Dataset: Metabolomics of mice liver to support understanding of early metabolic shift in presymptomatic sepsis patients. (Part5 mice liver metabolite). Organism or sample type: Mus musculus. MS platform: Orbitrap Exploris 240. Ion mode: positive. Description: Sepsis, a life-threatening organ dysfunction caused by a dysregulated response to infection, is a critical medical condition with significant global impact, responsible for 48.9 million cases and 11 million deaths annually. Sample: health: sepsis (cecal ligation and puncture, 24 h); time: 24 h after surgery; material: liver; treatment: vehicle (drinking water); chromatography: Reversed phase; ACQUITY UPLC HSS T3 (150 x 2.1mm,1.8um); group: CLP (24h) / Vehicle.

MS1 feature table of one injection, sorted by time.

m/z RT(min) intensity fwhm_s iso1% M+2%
265.145 0.91 7.8e5 3 11 41
303.148 0.91 7.5e5 3 10 -
293.119 0.91 6.8e5 3 10 48
204.220 0.91 4.3e5 3 10 -
112.112 0.91 3.2e5 6 - -
74.096 0.91 2.3e5 4 - -
449.078 0.91 1.9e5 3 19 56
297.115 0.91 1.5e5 3 - -
329.096 0.91 1.2e5 3 - -
259.143 0.91 1.2e5 3 - -
162.956 0.91 1.1e5 22 - -
256.134 0.91 1.1e5 3 - -
85.089 0.91 1.0e5 3 - -
208.087 0.96 6.8e5 3 7 44
75.092 0.96 4.5e5 3 - -
147.163 0.96 2.9e5 3 9 -
246.090 0.96 1.8e5 3 - -
172.992 0.96 1.7e5 49 - -
160.181 0.96 1.2e5 4 - -
84.044 0.97 2.9e5 10 6 -
248.090 0.98 2.7e5 5 9 40
74.096 0.98 2.1e5 17 - -
101.008 1.00 7.1e5 3 14 15
86.993 1.00 6.8e5 3 12 12
130.965 1.00 4.5e5 4 - -
116.986 1.00 2.2e5 4 - -
147.014 1.00 1.7e5 3 - -
218.186 1.00 1.3e5 3 - -
86.009 1.00 1.3e5 3 - -
133.035 1.00 1.1e5 3 - -
165.024 1.00 9.6e4 3 - -
105.003 1.02 5.6e5 4 13 16
132.998 1.02 5.2e5 3 10 22
216.951 1.02 4.4e5 3 - -
218.984 1.02 3.7e5 3 23 26
148.976 1.02 3.4e5 4 - -
102.970 1.02 2.8e5 4 - -
248.900 1.02 2.5e5 4 - -
234.961 1.02 2.4e5 3 - -
232.923 1.02 2.1e5 4 22 16
114.988 1.02 1.9e5 3 - -
151.009 1.02 1.8e5 3 - -
232.999 1.02 1.8e5 3 - -
68.982 1.02 1.6e5 3 - -
257.944 1.02 1.6e5 3 - -
125.953 1.02 1.5e5 4 - -
249.949 1.02 1.5e5 4 19 32
137.029 1.02 1.3e5 3 - -
259.941 1.02 1.0e5 3 - -
250.933 1.02 9.3e4 4 - -
231.939 1.02 8.9e4 3 - -
127.950 1.02 8.8e4 3 - -
89.107 1.03 1.6e5 4 - -
115.087 1.05 1.1e6 3 5 -
70.065 1.05 5.7e5 3 - -
155.079 1.06 8.1e5 4 - -
84.081 1.06 4.0e5 5 - -
138.053 1.06 1.4e5 4 - -
269.020 1.06 1.3e5 2 - -
247.037 1.06 1.2e5 2 - -
90.977 1.08 7.8e5 2 - -
193.035 1.08 7.1e5 2 - -
164.930 1.08 6.3e5 2 - -
158.964 1.08 3.3e5 3 - -
275.208 1.08 2.2e5 4 - -
224.027 1.08 1.3e5 7 - -
112.087 1.08 1.1e5 4 - -
185.069 1.09 9.6e5 3 - -
174.896 1.09 7.0e5 3 - -
158.922 1.09 4.8e5 3 - -
142.948 1.09 4.5e5 3 - -
84.911 1.09 2.9e5 3 - -
276.871 1.09 2.7e5 2 - -
156.042 1.09 2.3e5 3 - -
268.855 1.09 1.5e5 3 - -
86.909 1.09 1.2e5 3 - -
169.930 1.09 1.1e5 3 - -
177.123 1.10 1.2e5 3 - -
161.128 1.11 9.2e5 3 - -
142.026 1.11 2.5e5 3 - -
234.145 1.11 2.1e5 4 - -
144.102 1.11 1.9e5 3 - -
303.214 1.11 1.6e5 3 - -
129.102 1.11 1.4e5 5 - -
204.134 1.11 1.3e5 3 - -
170.092 1.12 9.7e5 3 - -
163.978 1.12 8.2e5 3 - -
88.039 1.12 6.5e5 3 - -
191.139 1.12 3.8e5 3 - -
95.060 1.12 3.0e5 3 - -
198.097 1.12 1.9e5 3 - -
83.060 1.12 1.5e5 4 - -
309.166 1.12 1.2e5 5 - -
108.011 1.13 1.0e6 3 - -
196.968 1.13 6.6e5 3 - -
275.171 1.13 4.7e5 4 - -
133.061 1.13 4.7e5 3 - -
376.051 1.13 4.7e5 2 - -
116.034 1.13 3.2e5 3 - -
157.074 1.13 3.2e5 3 - -
127.021 1.13 2.5e5 3 - -
429.971 1.13 2.4e5 3 - -
74.024 1.13 2.1e5 3 - -
197.952 1.13 1.9e5 3 - -
127.019 1.13 1.2e5 3 - -
87.055 1.13 9.3e4 4 - -
206.055 1.14 1.0e6 4 - -
125.000 1.14 5.6e5 3 - -
283.998 1.14 3.3e5 3 - -
262.140 1.14 2.4e5 3 - -
204.087 1.14 2.2e5 3 - -
193.082 1.14 2.2e5 3 - -
309.088 1.14 1.8e5 3 - -
98.985 1.14 1.8e5 5 - -
331.070 1.14 1.6e5 3 - -
256.001 1.14 1.2e5 3 - -
175.144 1.15 6.6e5 3 - -
216.063 1.15 5.3e5 3 - -
290.100 1.15 4.8e5 3 - -
248.160 1.15 3.2e5 5 - -
92.016 1.15 3.1e5 2 - -
198.053 1.15 1.5e5 2 - -
327.040 1.16 6.5e5 3 - -
189.980 1.16 6.3e5 3 - -
172.992 1.16 1.5e5 11 - -
163.071 1.16 1.2e5 3 - -
170.058 1.18 9.3e5 3 - -
326.108 1.18 5.3e5 3 - -
290.087 1.18 3.4e5 3 - -
560.079 1.18 2.8e5 5 23 -
148.074 1.18 1.4e5 3 - -
72.044 1.18 1.2e5 6 - -
84.044 1.19 1.0e6 3 7 -
194.058 1.19 6.8e5 3 - -
101.071 1.19 3.5e5 3 - -
308.098 1.19 2.5e5 3 - -
185.032 1.19 2.3e5 3 - -
179.055 1.19 2.1e5 3 - -
250.122 1.19 1.8e5 3 - -
169.058 1.19 1.6e5 3 - -
115.039 1.19 1.5e5 3 - -
74.060 1.20 9.6e5 4 - -
237.181 1.20 4.2e5 3 - -
177.087 1.20 2.4e5 3 - -
119.118 1.20 2.2e5 2 - -
134.961 1.20 1.6e5 6 - -
332.193 1.20 1.5e5 3 - -
203.139 1.20 1.3e5 3 - -
221.077 1.20 1.2e5 4 - -
219.990 1.20 1.0e5 4 - -
132.066 1.21 4.8e5 3 - -
257.124 1.21 3.7e5 4 - -
76.076 1.21 3.6e5 3 - -
210.134 1.21 2.7e5 3 - -
204.098 1.21 1.7e5 3 - -
158.092 1.21 1.5e5 3 - -
260.135 1.21 1.5e5 3 - -
247.058 1.21 1.2e5 3 - -
176.116 1.21 1.2e5 3 - -
115.963 1.21 1.2e5 19 - -
280.092 1.22 8.7e5 3 7 -
296.066 1.22 6.5e5 3 - -
153.092 1.22 5.3e5 3 - -
164.109 1.22 4.5e5 3 - -
276.155 1.22 4.4e5 5 - -
85.028 1.22 3.6e5 6 - -
178.107 1.22 3.5e5 3 - -
247.985 1.22 3.4e5 3 - -
73.969 1.22 3.1e5 15 - -
116.071 1.22 2.9e5 4 - -
308.151 1.22 2.7e5 2 - -
349.033 1.22 2.2e5 2 - -
294.148 1.22 1.7e5 3 - -
162.076 1.22 1.6e5 3 - -
382.043 1.22 1.6e5 3 - -
127.039 1.22 1.5e5 5 - -
140.143 1.22 1.3e5 3 - -
135.081 1.22 1.2e5 3 - -
97.028 1.22 1.0e5 5 - -
206.102 1.22 8.9e4 2 - -
232.140 1.23 8.1e5 3 - -
234.108 1.23 7.9e5 3 - -
163.060 1.23 4.5e5 5 - -
261.119 1.23 4.2e5 3 - -
280.995 1.23 4.1e5 4 - -
145.050 1.23 3.5e5 7 - -
104.071 1.23 3.1e5 3 - -
207.097 1.23 2.7e5 6 - -
216.098 1.23 2.0e5 3 - -
106.086 1.23 1.9e5 3 - -
86.060 1.23 9.7e4 6 - -
239.149 1.23 9.7e4 12 - -
219.027 1.24 1.0e6 4 - -
262.151 1.24 9.0e5 3 - -
383.116 1.24 6.4e5 3 - -
175.058 1.25 3.7e5 3 - -
144.102 1.25 1.8e5 3 - -
90.091 1.26 2.9e5 3 - -
99.044 1.26 1.1e5 6 - -
257.147 1.28 1.1e6 2 - -
